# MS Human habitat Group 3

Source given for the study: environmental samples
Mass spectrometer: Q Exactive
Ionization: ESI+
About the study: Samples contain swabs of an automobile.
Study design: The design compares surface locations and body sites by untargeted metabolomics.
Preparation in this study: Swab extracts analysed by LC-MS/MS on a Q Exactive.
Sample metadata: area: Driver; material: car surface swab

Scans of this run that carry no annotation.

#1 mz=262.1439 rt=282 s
MZ = 81.071 90.978 95.087 105.071 109.102 115.076 123.118 133.066 147.118 151.150 175.030 202.197 262.144
intensity = 6 16 4 3 5 4 3 5 4 4 11 4 100

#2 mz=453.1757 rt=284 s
MZ = 111.035 123.118 138.833 210.186 225.962 285.112 303.124 319.121 413.272
intensity = 13 21 16 46 15 15 19 19 100

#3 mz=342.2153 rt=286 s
MZ = 87.045 89.061 95.017 105.034 133.087 163.075 165.091 189.958 240.234 247.205 258.921 342.215
intensity = 3 12 5 23 4 30 18 6 9 3 3 100

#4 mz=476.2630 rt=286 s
MZ = 133.065 134.070 297.132 298.139
intensity = 100 12 23 4

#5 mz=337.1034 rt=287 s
MZ = 101.061 109.103 123.082 123.118 124.106 124.114 126.029 133.066 136.054 137.134 138.051 149.073 242.142 247.209 279.108 280.732 293.180 296.153 308.301 337.105
intensity = 3 5 3 6 3 20 3 7 33 4 21 15 5 3 4 3 4 4 3 100

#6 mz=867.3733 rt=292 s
MZ = 437.193 438.196 453.167 454.170 455.168
intensity = 22 7 100 27 7

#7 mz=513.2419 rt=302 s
MZ = 89.061 101.071 119.087 123.118 133.087 141.017 197.045 241.068 242.074 263.129 279.124 297.100 297.131 298.134 311.130 319.157 344.131 363.183 410.186 411.186 419.240 420.246 421.225 466.241 467.243 513.242
intensity = 12 34 4 4 9 8 11 40 4 4 5 5 100 18 5 4 20 16 12 5 61 19 4 68 23 90

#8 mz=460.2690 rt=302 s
MZ = 107.086 119.086 120.089 133.065 135.080 281.138 415.210
intensity = 5 100 12 5 25 3 6

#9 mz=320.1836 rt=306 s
MZ = 84.077 85.066 89.061 93.071 95.087 107.086 108.851 109.102 119.087 123.082 123.118 149.099 164.108 182.120 187.151 189.955 199.171 204.102 260.165 275.203 303.199 303.235 303.949 305.216 320.183
intensity = 2 3 2 2 7 2 2 3 2 2 3 2 2 3 2 2 8 2 7 2 4 3 2 9 100

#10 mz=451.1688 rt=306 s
MZ = 81.071 141.098 235.897 246.020 323.163 385.137
intensity = 28 26 31 30 100 27

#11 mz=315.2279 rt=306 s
MZ = 81.071 83.086 88.077 93.071 95.087 105.034 106.088 107.086 109.103 121.103 123.118 127.113 136.114 137.098 149.060 150.065 155.108 161.134 164.110 182.118 184.135 197.119 200.128 201.132 256.191 257.197 271.210 299.204
intensity = 4 4 7 3 8 22 12 4 11 8 9 4 20 9 100 11 12 3 9 37 4 10 20 3 17 7 11 7

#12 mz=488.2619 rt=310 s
MZ = 118.088 119.086 120.091 133.066 419.176 443.211
intensity = 6 100 11 6 12 6

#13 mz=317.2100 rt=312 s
MZ = 81.071 83.087 93.071 95.087 97.102 107.087 109.103 121.102 123.118 133.066 149.096 165.093 173.134 175.113 189.128 197.134 211.150 225.166 253.197 271.177 271.209 272.177 272.211 273.186 299.205 301.185 301.220 317.210
intensity = 5 2 1 4 1 2 5 2 2 2 7 1 1 2 2 2 1 2 2 3 12 1 2 1 6 2 2 100

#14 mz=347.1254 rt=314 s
MZ = 83.087 95.087 97.917 107.087 109.066 109.102 121.103 123.118 152.811 153.093 163.113 177.093 259.173 283.176 285.188 285.223 303.196 305.213 329.180 330.185 347.125
intensity = 6 6 4 5 5 6 5 4 5 21 5 5 19 5 8 5 6 5 22 6 100

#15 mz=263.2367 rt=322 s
MZ = 81.070 83.087 91.055 93.070 95.086 97.066 97.103 105.071 107.086 109.102 110.106 119.086 121.101 123.117 133.101 135.119 137.132 147.117 149.132 151.150 161.132 163.150 165.166 175.148 189.166 245.193 245.226 246.233
intensity = 81 16 11 23 100 11 11 12 21 60 10 17 25 39 22 27 16 23 20 10 21 16 11 18 12 10 61 13

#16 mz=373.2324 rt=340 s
MZ = 90.976 201.127 327.227 328.231 329.243 373.233
intensity = 58 3 100 26 7 23

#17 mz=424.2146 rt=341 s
MZ = 89.060 109.103 133.088 149.023 243.072 333.152 335.166 336.177 337.182 338.185 339.186 353.178 355.193 356.196 357.203 378.209
intensity = 5 3 3 13 4 7 32 9 100 26 5 6 92 26 3 4

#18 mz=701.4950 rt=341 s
MZ = 89.060 90.977 133.087 327.190 327.227 328.230 373.187 373.232 374.236
intensity = 7 47 3 3 92 22 4 100 26

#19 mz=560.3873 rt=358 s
MZ = 85.077 87.093 89.061 151.099 198.226 216.252 278.829 279.030 291.083 296.885 309.695 347.143 348.147 391.345 403.203 404.205 436.408 450.240 459.267 460.278 515.329 516.343
intensity = 11 5 5 4 4 4 4 6 27 5 5 48 8 6 100 32 18 5 61 20 52 22

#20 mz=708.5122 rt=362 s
MZ = 89.060 117.092 133.087 327.077 383.140 384.150 439.203 440.206 495.198 495.265 496.269 497.282 501.384 551.328 552.334 607.390 608.393 609.405 663.453 664.455 665.472
intensity = 11 9 3 12 31 7 50 19 4 100 41 6 6 46 24 49 30 6 33 23 6

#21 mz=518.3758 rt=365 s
MZ = 85.077 128.083 249.071 305.130 306.137 347.181 361.193 362.196 417.255 418.259 473.317 474.320
intensity = 3 3 10 30 9 3 100 32 52 23 44 24

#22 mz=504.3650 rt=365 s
MZ = 83.087 85.077 87.093 89.061 235.052 236.958 240.250 291.083 291.119 292.086 292.120 311.297 347.143 347.183 348.145 348.186 403.209 403.257 404.212 404.255 459.274 459.321 460.274 504.365
intensity = 4 5 3 4 29 3 3 29 47 3 6 11 29 100 7 28 82 35 28 6 36 13 12 6

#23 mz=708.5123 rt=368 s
MZ = 115.076 117.091 175.136 327.078 383.140 384.145 439.203 440.206 441.218 495.266 496.269 497.273 551.328 552.332 553.336 607.391 608.394 609.398 663.454 664.457 665.460
intensity = 4 7 4 11 25 9 55 17 3 100 40 5 50 26 5 51 32 6 40 28 6

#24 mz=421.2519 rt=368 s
MZ = 173.013 174.991 189.008 335.173 336.173 337.182 338.188 339.198 341.205 353.182 355.195 356.200 357.209 358.212 359.210 375.218 376.227 377.226
intensity = 5 4 13 18 4 23 4 17 3 8 19 3 100 30 18 43 14 10

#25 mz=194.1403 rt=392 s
MZ = 83.061 85.077 89.060 95.061 97.077 98.072 108.056 109.076 110.072 111.092 112.087 122.071 123.068 124.087 125.084 136.087 137.109 138.102 149.082 150.103 151.097 152.095 152.120 153.077 153.115 177.113 179.129 194.143
intensity = 36 38 30 34 39 23 20 38 66 81 100 26 22 30 19 99 25 30 45 30 36 21 36 21 48 67 25 87

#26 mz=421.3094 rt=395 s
MZ = 309.184 310.193 357.213 365.247 366.250 421.310
intensity = 6 1 1 19 7 100

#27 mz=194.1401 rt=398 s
MZ = 83.061 85.077 89.060 95.061 97.077 98.072 108.056 109.077 110.072 111.080 111.092 112.087 122.072 123.068 124.089 125.084 136.087 137.107 138.102 149.082 150.105 151.098 152.095 152.118 153.113 177.113 178.136 194.143
intensity = 32 38 35 21 37 22 22 30 59 21 70 87 21 26 33 19 100 19 31 44 26 49 19 37 62 57 20 81

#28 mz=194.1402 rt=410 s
MZ = 83.061 85.076 89.060 95.061 97.077 98.072 109.076 110.072 111.081 111.092 112.087 122.072 123.068 124.087 135.046 136.087 138.102 149.082 150.066 150.102 151.100 152.095 152.120 153.077 153.113 177.113 179.132 194.143
intensity = 38 43 24 32 40 24 34 62 19 70 100 24 23 29 19 92 27 54 19 35 40 19 40 21 54 70 19 82

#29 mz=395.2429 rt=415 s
MZ = 85.077 95.086 97.103 110.072 112.088 116.974 119.925 158.997 191.003 288.685 299.330 303.233 349.234 350.242 395.240
intensity = 3 3 3 3 3 3 2 3 3 2 3 10 37 9 100

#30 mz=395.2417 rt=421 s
MZ = 90.883 90.978 110.072 158.965 161.916 198.197 206.119 303.234 331.182 349.198 349.234 350.244 379.193 395.241
intensity = 3 6 4 7 3 3 6 14 6 8 41 13 5 100

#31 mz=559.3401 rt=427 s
MZ = 95.050 128.924 149.098 204.956 222.965 223.970 278.999 279.027 280.030 281.023 335.090
intensity = 5 7 5 7 59 5 5 100 14 10 18

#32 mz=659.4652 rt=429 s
MZ = 87.045 115.077 117.093 135.056 173.978 175.135 190.043 214.098 233.180 263.075 268.155 294.346 359.819 419.256 420.267 430.790 464.535 491.284 659.464
intensity = 1 1 3 1 1 1 1 1 1 1 1 1 1 8 3 1 1 5 100

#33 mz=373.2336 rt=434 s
MZ = 90.977 327.227 328.232 355.236 369.395 373.237
intensity = 83 100 29 5 5 35

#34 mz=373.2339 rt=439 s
MZ = 85.077 90.977 111.093 140.944 173.206 179.001 214.146 214.274 327.194 327.227 328.237 329.248 373.236
intensity = 3 64 4 3 4 3 3 3 6 100 26 5 22

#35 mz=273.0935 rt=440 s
MZ = 97.066 109.077 110.073 111.093 112.088 124.088 136.088 137.084 138.104 147.000 148.088 149.084 149.099 150.105 151.099 163.100 165.011 174.011 176.009 177.115 188.094 189.115 201.166 203.146 231.141 232.072 232.158 273.094
intensity = 3 3 3 3 6 3 6 2 2 2 3 6 2 14 4 6 7 9 2 2 2 4 2 3 3 3 3 100

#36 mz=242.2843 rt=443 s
MZ = 90.979 95.062 97.077 100.114 107.969 110.073 120.058 122.073 134.074 136.089 142.161 148.089 160.089 161.085 162.078 162.091 163.100 175.101 176.095 179.096 185.084 186.225 200.095 201.117 202.112 203.116 220.123 226.184
intensity = 14 5 4 4 51 7 10 4 8 8 31 4 4 75 4 9 5 12 4 20 4 14 6 7 100 9 38 25

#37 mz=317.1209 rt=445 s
MZ = 80.948 82.946 90.978 93.946 95.049 98.073 110.062 112.088 113.061 173.188 260.711 317.121
intensity = 19 8 9 2 1 2 2 3 2 2 2 100

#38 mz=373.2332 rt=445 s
MZ = 90.977 205.225 220.180 327.227 328.230 329.246 373.236
intensity = 95 4 4 100 27 4 34

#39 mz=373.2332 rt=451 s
MZ = 90.977 183.076 327.227 328.230 359.843 373.237
intensity = 67 3 100 35 3 25

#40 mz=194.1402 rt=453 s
MZ = 83.061 85.077 95.061 97.077 98.072 108.056 109.076 110.072 111.092 112.087 122.072 123.068 124.087 125.084 135.045 136.087 137.109 138.103 149.082 150.066 150.103 151.100 152.095 152.118 153.113 177.113 178.136 194.143
intensity = 23 33 22 38 24 17 36 53 58 100 18 27 25 18 20 72 20 24 46 23 27 30 17 33 52 63 18 60

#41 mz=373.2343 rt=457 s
MZ = 90.977 327.227 328.231 373.238
intensity = 76 100 31 18

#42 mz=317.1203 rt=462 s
MZ = 80.949 82.946 90.978 112.088 113.061 125.044 157.929 317.120
intensity = 28 11 11 2 2 2 2 100

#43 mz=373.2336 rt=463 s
MZ = 80.949 90.977 134.926 315.195 318.374 327.192 327.227 328.230 373.236
intensity = 6 78 3 3 3 5 100 25 32

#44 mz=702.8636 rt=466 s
MZ = 90.977 158.964 226.951 227.955 294.939 362.926 430.914
intensity = 40 49 100 4 7 18 6

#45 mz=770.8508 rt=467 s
MZ = 80.949 90.977 158.964 216.925 226.951 227.957 294.943 296.871 362.925 430.922 743.704
intensity = 9 45 52 7 100 4 8 9 25 10 3

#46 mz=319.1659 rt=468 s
MZ = 80.949 90.978 149.072 184.889 213.116 216.852 234.864 252.877 256.846 274.855 278.145 280.074 319.166
intensity = 1 3 1 34 1 1 3 4 2 9 3 2 100

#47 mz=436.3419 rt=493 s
MZ = 149.023 149.084 150.028 156.889 167.036 175.914 260.724
intensity = 100 3 13 3 21 3 4

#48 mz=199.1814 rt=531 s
MZ = 83.087 88.969 90.949 95.051 100.076 113.965 114.973 125.004 125.963 128.951 131.975 135.945 140.047 146.961 153.956 155.071 155.975 156.984 158.004 158.961 169.051 176.015 176.974 176.984 177.956 194.944 195.945 199.181
intensity = 4 22 9 11 23 8 9 11 13 100 15 39 21 80 25 4 18 7 4 46 4 4 12 4 19 34 4 36
